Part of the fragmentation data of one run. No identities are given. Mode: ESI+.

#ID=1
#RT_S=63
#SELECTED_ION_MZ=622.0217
m/e,int
622.029,100
540.004,22
393.973,7
558.015,7
477.994,6
331.957,4
475.993,4
413.981,4
455.986,3
289.948,3
290.931,2
415.969,2
269.941,2
351.963,2

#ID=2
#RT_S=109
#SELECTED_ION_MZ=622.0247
m/e,int
622.029,100
540.006,21
393.973,7
558.017,6
477.987,6
475.992,6
415.975,4
331.958,4
413.979,3
455.988,3
541.008,3
351.963,2
457.990,2
289.947,2

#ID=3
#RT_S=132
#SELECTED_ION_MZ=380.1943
m/e,int
272.139,100
315.180,59
375.180,38
255.113,20
227.120,15
130.058,14
213.092,13
183.133,13
273.141,11
316.181,9
200.155,8
112.095,8
147.082,7
358.157,5

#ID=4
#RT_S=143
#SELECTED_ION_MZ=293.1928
m/e,int
202.114,100
145.055,40
102.098,34
203.114,14
123.127,13
228.127,11
99.052,6
101.031,5
146.060,5
184.099,5

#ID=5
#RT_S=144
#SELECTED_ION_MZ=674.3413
m/e,int
244.135,100
233.133,11
245.136,11
147.084,7
504.247,6
261.130,6

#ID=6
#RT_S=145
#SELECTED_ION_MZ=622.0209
m/e,int
540.007,100
393.970,43
477.992,40
558.023,28
455.989,24
331.960,21
413.976,20
475.995,18
244.140,16
351.959,15
311.953,13
341.180,12
289.945,11
290.931,11

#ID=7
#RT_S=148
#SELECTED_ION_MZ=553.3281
m/e,int
244.135,100
211.150,24
147.083,13
245.136,11
183.154,9
227.108,4

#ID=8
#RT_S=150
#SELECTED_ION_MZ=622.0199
m/e,int
540.007,100
477.992,40
558.017,31
475.994,24
455.989,23
171.085,15
393.975,15
331.961,15
351.964,14
289.946,13
457.985,12
413.979,12
541.009,11
244.136,10

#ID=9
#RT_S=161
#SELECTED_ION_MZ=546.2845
m/e,int
233.134,100
261.129,41
279.138,21
234.139,14
262.131,12
244.137,9
136.084,7
155.086,7
376.184,7
143.121,7
116.079,7
129.111,6
189.096,6
147.081,6

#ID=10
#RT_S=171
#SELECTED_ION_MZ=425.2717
m/e,int
211.150,100
183.154,46
169.139,45
197.133,38
212.152,15
215.144,12
116.079,12
312.195,8
310.215,7
184.159,5

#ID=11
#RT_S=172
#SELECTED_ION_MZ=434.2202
m/e,int
110.079,100
263.142,86
129.109,70
176.124,37
202.111,34
226.125,29
251.154,27
120.088,24
244.135,22
221.141,20
235.127,20
217.137,19
223.160,19
166.072,18

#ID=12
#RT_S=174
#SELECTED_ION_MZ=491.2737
m/e,int
229.160,100
136.083,32
245.135,19
235.149,15
230.163,11

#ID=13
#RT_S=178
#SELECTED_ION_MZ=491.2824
m/e,int
229.158,100
245.133,30
136.083,22
235.148,16
230.162,12
244.132,11
183.154,6
120.088,5
197.136,5
236.150,4

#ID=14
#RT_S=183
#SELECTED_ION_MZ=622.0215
m/e,int
622.030,100
540.007,19
477.991,9
558.017,6
393.975,5
326.208,5
475.994,5
455.986,3
415.973,3
289.950,3
413.982,3
351.961,3
540.999,3
331.958,2

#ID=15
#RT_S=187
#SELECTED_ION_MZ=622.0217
m/e,int
540.006,100
477.989,55
558.024,34
475.992,33
331.958,27
393.974,25
229.154,22
289.951,22
413.975,19
415.970,18
326.210,16
541.012,15
351.962,15
171.084,14

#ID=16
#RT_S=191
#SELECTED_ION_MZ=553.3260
m/e,int
326.209,100
229.159,75
247.115,23
200.144,22
327.216,17
211.149,16
230.162,15
155.094,8
171.082,7
228.138,7
183.155,7
325.188,5

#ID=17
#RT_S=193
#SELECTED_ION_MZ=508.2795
m/e,int
229.159,100
337.226,94
244.170,90
217.139,81
136.083,77
155.089,58
183.155,49
252.141,46
365.221,42
233.133,33
245.142,29
147.120,27
230.160,26
304.697,21

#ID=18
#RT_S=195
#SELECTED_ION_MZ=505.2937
m/e,int
337.226,100
244.171,86
217.137,75
136.083,56
155.088,52
365.219,42
229.159,41
252.138,41
183.154,40
233.134,32
245.138,21
261.129,21
240.174,19
484.291,17

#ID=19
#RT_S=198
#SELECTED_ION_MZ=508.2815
m/e,int
337.226,100
244.171,87
217.139,59
155.089,47
365.220,38
136.083,37
183.155,33
252.138,32
233.133,24
261.129,18
120.089,18
240.174,17
338.228,17
226.159,15

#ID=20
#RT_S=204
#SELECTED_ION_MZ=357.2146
m/e,int
216.128,100
202.114,74
159.072,31
145.056,26
143.101,25
102.100,13
99.050,12
115.047,12
217.131,11
324.215,11
197.134,10
123.124,9
245.161,6
242.141,6

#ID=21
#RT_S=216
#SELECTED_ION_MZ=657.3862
m/e,int
360.195,100
263.143,46
361.197,20
199.150,10
264.147,8
171.156,8

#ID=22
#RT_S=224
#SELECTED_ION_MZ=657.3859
m/e,int
360.192,100
263.142,56
361.199,24
199.150,13
227.110,12
226.155,11
264.144,11
171.154,7
173.131,6
326.181,6
229.158,6
169.138,6
183.151,6
197.136,5

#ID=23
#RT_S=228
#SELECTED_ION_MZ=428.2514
m/e,int
298.180,100
397.247,61
199.114,49
197.133,44
296.200,43
263.143,38
169.139,26
171.120,24
369.251,24
280.171,23
299.183,18
398.249,11
360.190,10
279.174,9

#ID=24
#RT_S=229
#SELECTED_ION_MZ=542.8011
m/e,int
263.144,100
360.194,53
230.118,32
197.132,32
264.146,25
296.201,22
298.182,19
169.139,17
361.198,15
331.166,13
226.159,11
119.091,10
199.117,8
297.199,8

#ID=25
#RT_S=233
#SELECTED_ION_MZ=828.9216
m/e,int
341.186,100
244.135,42
226.126,22
434.206,19
342.189,16
209.098,11
526.270,10
673.339,10
323.176,8
435.207,8
395.231,8
406.210,7
245.136,6
198.130,6

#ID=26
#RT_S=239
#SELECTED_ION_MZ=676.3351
m/e,int
263.142,100
226.160,25
217.138,21
376.172,19
264.146,17
389.220,15
166.092,14
181.102,13
245.134,12
326.175,9
209.098,9
197.134,9
169.143,8
120.090,8

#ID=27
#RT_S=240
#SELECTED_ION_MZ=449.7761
m/e,int
430.257,100
413.230,38
197.109,26
214.137,24
169.115,22
431.259,21
112.095,13
311.187,12
217.141,11
183.156,11
142.105,11
157.114,10
186.142,9
155.090,9

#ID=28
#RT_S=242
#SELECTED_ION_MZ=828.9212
m/e,int
341.187,100
244.135,52
226.126,28
434.205,23
342.188,18
673.339,13
323.177,11
395.232,11
209.099,10
406.212,10
526.274,9
436.255,8
531.258,8
435.205,8

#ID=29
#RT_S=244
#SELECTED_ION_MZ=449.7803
m/e,int
430.257,100
413.231,37
197.109,32
214.136,28
431.259,24
169.113,21
155.088,13
311.188,12
142.103,12
441.227,11
183.154,10
112.096,9
217.136,9
231.174,8

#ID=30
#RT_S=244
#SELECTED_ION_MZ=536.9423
m/e,int
263.144,100
226.159,58
129.111,35
217.137,34
169.139,20
389.196,19
245.132,17
240.139,17
306.222,17
120.089,16
136.084,16
326.175,15
213.127,14
258.150,13

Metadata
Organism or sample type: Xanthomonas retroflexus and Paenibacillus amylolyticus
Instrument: microTOF LC
Preparation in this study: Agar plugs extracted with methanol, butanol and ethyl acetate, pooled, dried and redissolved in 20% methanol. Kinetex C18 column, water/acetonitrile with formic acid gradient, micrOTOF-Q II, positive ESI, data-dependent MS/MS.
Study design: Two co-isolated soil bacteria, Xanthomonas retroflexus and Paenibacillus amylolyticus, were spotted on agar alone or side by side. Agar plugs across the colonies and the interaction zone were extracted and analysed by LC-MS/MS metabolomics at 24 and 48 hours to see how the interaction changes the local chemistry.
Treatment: co-culture interaction zone
Medium: 50% tryptic soy agar
Time: 24 h
Extract: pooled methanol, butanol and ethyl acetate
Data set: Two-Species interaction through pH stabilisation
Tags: Metabolomics, Bacteria
